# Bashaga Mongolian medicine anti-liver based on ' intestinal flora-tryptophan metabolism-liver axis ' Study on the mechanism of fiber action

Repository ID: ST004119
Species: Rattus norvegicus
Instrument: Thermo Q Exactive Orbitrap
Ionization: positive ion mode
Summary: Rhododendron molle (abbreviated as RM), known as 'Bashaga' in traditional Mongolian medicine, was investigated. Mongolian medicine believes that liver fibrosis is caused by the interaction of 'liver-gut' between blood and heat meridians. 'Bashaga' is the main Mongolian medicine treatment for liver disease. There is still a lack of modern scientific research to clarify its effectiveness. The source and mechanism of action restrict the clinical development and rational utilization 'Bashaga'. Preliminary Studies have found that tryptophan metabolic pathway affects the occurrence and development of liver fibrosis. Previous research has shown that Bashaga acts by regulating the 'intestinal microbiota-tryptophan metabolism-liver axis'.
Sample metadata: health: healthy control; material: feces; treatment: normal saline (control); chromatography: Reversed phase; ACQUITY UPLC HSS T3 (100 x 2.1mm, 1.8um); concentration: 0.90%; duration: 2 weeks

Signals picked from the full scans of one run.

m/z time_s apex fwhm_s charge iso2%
100.957 519 1.5e5 17 - -
331.709 519 1.2e5 30 - -
155.994 519 1.0e5 19 - -
323.274 521 1.7e6 6 - -
515.278 521 1.5e6 9 - -
249.185 521 1.3e6 9 - -
437.342 521 1.2e6 11 1 -
647.450 521 1.1e6 13 1 -
163.148 521 1.1e6 9 - -
649.465 521 9.2e5 9 - -
263.201 521 8.3e5 13 - -
195.138 521 8.0e5 9 - -
485.309 521 6.5e5 6 - -
645.434 521 6.4e5 6 - -
121.102 521 6.0e5 9 - -
245.226 521 5.3e5 6 - -
487.377 521 5.3e5 9 - -
205.195 521 5.2e5 9 - -
223.170 521 5.0e5 9 - -
205.159 521 4.9e5 13 - -
217.196 521 4.5e5 6 - -
171.138 521 3.9e5 6 - -
503.335 521 3.7e5 9 - -
476.347 521 3.7e5 11 - -
511.339 521 3.3e5 13 - -
471.346 521 3.1e5 9 - -
181.123 521 2.6e5 13 - -
303.232 521 2.6e5 9 - -
275.201 521 2.4e5 13 - -
605.441 521 2.4e5 17 - -
679.476 521 2.3e5 15 - -
529.351 521 2.2e5 19 - -
181.989 521 2.2e5 80 - -
395.368 521 2.2e5 13 - -
487.341 521 2.0e5 9 - -
489.358 521 1.9e5 41 - -
690.404 521 1.9e5 43 - -
415.357 521 1.4e5 28 - -
461.326 521 1.1e5 15 - -
214.253 521 1.1e5 24 - -
441.337 523 1.2e6 9 - -
285.243 523 9.9e5 6 - -
688.484 523 8.7e5 9 - -
455.314 523 8.1e5 22 1 -
355.263 523 3.5e5 15 - -
495.345 523 3.3e5 11 - -
603.425 523 2.0e5 24 - -
688.520 523 1.4e5 52 - -
591.462 523 1.3e5 17 - -
440.286 523 1.2e5 41 - -
210.157 523 1.1e5 15 - -
483.345 526 8.3e5 9 - -
397.310 526 4.1e5 26 - -
453.298 526 2.9e5 9 - -
661.462 526 2.6e5 13 - -
413.305 526 2.5e5 11 - -
291.196 526 2.0e5 22 - -
429.374 526 1.8e5 13 - -
806.488 526 1.7e5 17 - -
185.008 526 1.7e5 22 - -
644.458 528 1.0e6 9 - -
112.520 528 6.6e5 15 - -
132.035 528 3.8e5 37 - -
377.268 528 3.6e5 19 - -
383.368 528 3.0e5 17 - -
172.170 528 1.3e5 52 - -
600.433 530 1.7e6 9 1 -
335.258 530 1.3e6 6 - -
441.261 530 1.2e6 13 1 -
443.316 530 1.1e6 11 - -
261.222 530 1.1e6 9 - -
450.358 530 8.3e5 11 - -
130.154 530 3.0e5 50 - -
425.306 530 2.5e5 35 - -
385.347 530 2.4e5 19 - -
459.310 530 1.3e5 22 - -
545.324 530 1.2e5 20 - -
167.143 532 1.9e6 9 - -
153.128 532 1.8e6 9 - -
209.190 532 1.8e6 9 - -
171.138 532 1.8e6 9 - -
396.220 532 1.8e6 13 - -
396.205 532 1.5e6 9 - -
541.335 532 1.5e6 9 1 -
118.066 532 1.5e6 13 - -
157.123 532 1.4e6 13 - -
345.238 532 1.3e6 13 - -
403.246 532 1.3e6 50 2 -
139.112 532 1.3e6 11 - -
349.274 532 1.2e6 13 1 -
374.225 532 1.1e6 59 2 -
427.322 532 1.1e6 11 1 -
143.107 532 1.0e6 13 - -
241.216 532 9.6e5 13 - -
223.206 532 9.0e5 11 - -
125.096 532 8.7e5 9 - -
357.300 532 8.6e5 13 - -
595.421 532 8.4e5 6 - -
517.291 532 8.0e5 26 1 -
372.290 532 8.0e5 9 - -
